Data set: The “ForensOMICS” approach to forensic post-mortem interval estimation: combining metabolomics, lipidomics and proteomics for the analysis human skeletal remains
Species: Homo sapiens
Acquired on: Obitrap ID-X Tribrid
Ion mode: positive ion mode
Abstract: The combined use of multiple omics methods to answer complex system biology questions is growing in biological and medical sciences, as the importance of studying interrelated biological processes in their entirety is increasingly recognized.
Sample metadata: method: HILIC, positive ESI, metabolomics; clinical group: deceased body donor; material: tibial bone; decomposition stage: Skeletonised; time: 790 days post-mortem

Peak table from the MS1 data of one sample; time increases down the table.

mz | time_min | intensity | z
202.1794 | 5.81 | 2.7e5 | -
771.0489 | 5.81 | 8.4e4 | -
640.7371 | 5.81 | 5.6e4 | -
539.7166 | 5.81 | 5.6e4 | -
143.1173 | 5.81 | 5.3e4 | -
228.1698 | 5.81 | 4.8e4 | -
716.4343 | 5.81 | 4.7e4 | -
556.4035 | 5.81 | 4.6e4 | -
168.1125 | 5.81 | 4.6e4 | -
328.2655 | 5.83 | 5.1e4 | -
131.0810 | 5.83 | 5.0e4 | -
579.9263 | 5.87 | 3.2e5 | -
778.0434 | 5.87 | 2.8e5 | -
904.6901 | 5.87 | 2.7e5 | -
608.3834 | 5.87 | 2.7e5 | 1
505.8900 | 5.87 | 2.6e5 | -
857.5963 | 5.87 | 2.2e5 | -
821.5680 | 5.87 | 2.1e5 | 2
513.8873 | 5.87 | 2.1e5 | -
304.2988 | 5.87 | 2.0e5 | -
728.5862 | 5.87 | 1.9e5 | -
799.5548 | 5.87 | 1.9e5 | 1
327.2002 | 5.87 | 1.7e5 | -
775.9847 | 5.87 | 1.7e5 | -
901.6228 | 5.87 | 1.7e5 | -
744.5815 | 5.87 | 1.6e5 | 1
607.0932 | 5.87 | 1.6e5 | 1
832.6331 | 5.87 | 1.6e5 | 1
682.9970 | 5.87 | 1.5e5 | -
640.5343 | 5.87 | 1.5e5 | 1
467.3001 | 5.87 | 1.4e5 | 2
552.4818 | 5.87 | 1.3e5 | -
836.5865 | 5.87 | 1.3e5 | 2
861.6677 | 5.87 | 1.3e5 | -
843.5809 | 5.87 | 1.3e5 | 2
565.3594 | 5.87 | 1.3e5 | -
553.7232 | 5.87 | 1.3e5 | 3
622.4384 | 5.87 | 1.2e5 | -
596.5081 | 5.87 | 1.2e5 | -
710.4469 | 5.87 | 1.2e5 | -
305.1562 | 5.87 | 1.2e5 | -
539.2809 | 5.87 | 1.2e5 | -
612.5027 | 5.87 | 1.2e5 | -
570.4558 | 5.87 | 1.2e5 | -
536.4017 | 5.87 | 1.1e5 | -
700.5550 | 5.87 | 1.1e5 | 1
596.7108 | 5.87 | 1.1e5 | -
349.1828 | 5.87 | 1.1e5 | -
964.7113 | 5.87 | 1.0e5 | 1
722.5076 | 5.87 | 1.0e5 | -
945.6490 | 5.87 | 9.9e4 | -
393.2093 | 5.87 | 9.6e4 | -
372.2590 | 5.87 | 9.2e4 | -
866.0958 | 5.87 | 8.8e4 | -
416.2848 | 5.87 | 8.4e4 | -
923.6351 | 5.87 | 8.3e4 | -
668.9814 | 5.87 | 8.2e4 | -
921.6884 | 5.87 | 7.4e4 | -
512.4143 | 5.87 | 7.1e4 | -
886.0487 | 5.87 | 6.5e4 | -
261.1302 | 5.87 | 6.4e4 | -
437.2346 | 5.87 | 6.2e4 | -
665.7948 | 5.87 | 6.2e4 | -
680.8042 | 5.87 | 6.1e4 | -
637.1131 | 5.87 | 6.1e4 | -
651.7879 | 5.87 | 5.7e4 | -
223.0681 | 5.87 | 5.7e4 | -
443.3391 | 5.87 | 5.5e4 | -
408.3675 | 5.87 | 5.3e4 | -
584.4716 | 5.87 | 5.2e4 | -
474.2896 | 5.87 | 5.2e4 | -
582.7040 | 5.87 | 5.1e4 | -
543.3385 | 5.87 | 4.9e4 | -
385.3784 | 5.87 | 4.7e4 | -
892.5391 | 5.87 | 4.7e4 | -
444.1902 | 5.87 | 4.5e4 | -
163.1223 | 5.88 | 5.6e4 | -
335.1315 | 5.91 | 2.0e5 | 1
358.2075 | 5.91 | 5.6e4 | -
469.8616 | 5.91 | 4.6e4 | -
198.1229 | 5.92 | 4.9e4 | -
313.1495 | 5.93 | 2.8e5 | 1
427.2174 | 5.93 | 5.9e4 | -
924.6386 | 5.93 | 4.5e4 | -
130.0968 | 5.94 | 3.1e5 | -
548.7261 | 5.94 | 2.2e5 | -
369.1764 | 5.94 | 1.7e5 | -
772.6121 | 5.94 | 1.7e5 | -
187.1182 | 5.94 | 1.7e5 | -
876.6587 | 5.94 | 1.5e5 | -
880.1106 | 5.94 | 1.4e5 | 1
526.4298 | 5.94 | 1.3e5 | 1
173.4593 | 5.94 | 1.3e5 | -
819.5079 | 5.94 | 1.2e5 | -
563.7355 | 5.94 | 1.2e5 | -
902.1244 | 5.94 | 1.1e5 | 2
524.3725 | 5.94 | 1.1e5 | -
924.1364 | 5.94 | 9.0e4 | -
636.4442 | 5.94 | 8.5e4 | -
651.1192 | 5.94 | 7.6e4 | -
713.0083 | 5.94 | 7.3e4 | -
568.4767 | 5.94 | 6.9e4 | -
345.2305 | 5.94 | 6.6e4 | -
284.2058 | 5.94 | 6.5e4 | -
822.5711 | 5.94 | 5.8e4 | -
614.4817 | 5.94 | 5.7e4 | -
815.0754 | 5.94 | 5.5e4 | -
460.3107 | 5.94 | 5.0e4 | -
716.4345 | 5.94 | 4.8e4 | -
430.2636 | 5.94 | 4.7e4 | -
466.4093 | 5.94 | 4.6e4 | -
760.4607 | 5.94 | 4.5e4 | -
695.4794 | 5.94 | 4.5e4 | -
120.0551 | 5.95 | 8.5e4 | -
451.7883 | 5.95 | 5.6e4 | -
138.0656 | 5.95 | 4.7e4 | -
166.0717 | 5.95 | 4.6e4 | -
285.1547 | 5.95 | 4.6e4 | -
594.4433 | 5.96 | 2.5e5 | -
408.1846 | 5.96 | 1.6e5 | 1
705.0100 | 5.96 | 1.4e5 | -
721.5047 | 5.96 | 1.3e5 | -
386.2030 | 5.96 | 1.3e5 | -
357.1761 | 5.96 | 9.8e4 | -
865.5943 | 5.96 | 9.5e4 | 1
627.4344 | 5.96 | 8.6e4 | -
514.3886 | 5.96 | 8.0e4 | -
946.1508 | 5.96 | 6.3e4 | -
887.6071 | 5.96 | 6.1e4 | 2
272.2071 | 5.96 | 5.9e4 | -
666.1288 | 5.96 | 5.5e4 | -
498.2661 | 5.96 | 5.0e4 | -
608.4286 | 5.96 | 4.7e4 | -
936.5655 | 5.96 | 4.4e4 | -
364.1494 | 5.98 | 1.3e5 | -
201.1339 | 5.98 | 6.5e4 | -
176.1023 | 5.99 | 8.3e4 | -
231.1443 | 6.00 | 1.1e5 | -
270.1438 | 6.02 | 8.6e4 | -
439.2289 | 6.02 | 8.3e4 | -
286.1387 | 6.03 | 1.2e5 | -
292.1257 | 6.03 | 6.1e4 | -
461.2108 | 6.03 | 6.0e4 | -
156.1013 | 6.03 | 5.8e4 | -
171.1121 | 6.03 | 4.8e4 | -
578.7450 | 6.03 | 4.4e4 | -
130.1016 | 6.06 | 4.7e4 | -
272.1231 | 6.07 | 2.1e5 | -
294.1050 | 6.07 | 1.4e5 | -
197.0914 | 6.07 | 7.9e4 | -
519.0412 | 6.07 | 7.5e4 | -
655.0782 | 6.07 | 7.0e4 | -
379.2484 | 6.07 | 6.9e4 | -
627.4344 | 6.07 | 6.3e4 | -
472.2506 | 6.07 | 6.1e4 | -
169.0965 | 6.07 | 5.0e4 | -
323.1317 | 6.07 | 4.7e4 | -
327.1651 | 6.10 | 5.0e4 | -
231.1696 | 6.11 | 8.6e4 | -
524.2814 | 6.11 | 4.4e4 | -
151.0861 | 6.13 | 2.5e5 | -
578.4115 | 6.13 | 1.3e5 | -
132.1013 | 6.13 | 5.3e4 | -
641.7755 | 6.13 | 4.9e4 | 3
518.3155 | 6.13 | 4.8e4 | -
278.1102 | 6.14 | 2.7e5 | 1
252.0946 | 6.14 | 1.6e5 | -
406.1692 | 6.14 | 7.2e4 | -
228.1699 | 6.15 | 6.4e4 | -
201.0975 | 6.15 | 4.9e4 | -
239.1018 | 6.16 | 2.4e5 | -
131.0940 | 6.16 | 1.8e5 | -
384.1874 | 6.16 | 1.5e5 | -
230.1127 | 6.16 | 7.3e4 | -
426.2342 | 6.16 | 7.2e4 | -
148.1075 | 6.16 | 5.5e4 | -
627.1003 | 6.17 | 5.5e4 | -
597.7492 | 6.18 | 8.1e4 | -
522.9995 | 6.19 | 3.1e5 | -
756.0308 | 6.19 | 3.0e5 | 2
835.5837 | 6.19 | 2.7e5 | 2
563.4016 | 6.19 | 2.5e5 | -
478.9738 | 6.19 | 2.5e5 | -
483.3755 | 6.19 | 2.1e5 | -
800.0570 | 6.19 | 2.0e5 | -
577.3650 | 6.19 | 2.0e5 | -
622.1033 | 6.19 | 2.0e5 | -
555.3518 | 6.19 | 1.8e5 | -
626.0613 | 6.19 | 1.6e5 | -
533.7166 | 6.19 | 1.6e5 | 1
905.6942 | 6.19 | 1.4e5 | -
754.4731 | 6.19 | 1.3e5 | -
583.0741 | 6.19 | 1.2e5 | 3
844.0824 | 6.19 | 1.2e5 | -
880.6128 | 6.19 | 1.0e5 | -
305.1561 | 6.19 | 9.9e4 | -
732.4591 | 6.19 | 9.3e4 | -
885.5475 | 6.19 | 9.1e4 | -
524.7070 | 6.19 | 8.1e4 | -
211.1070 | 6.19 | 7.5e4 | -
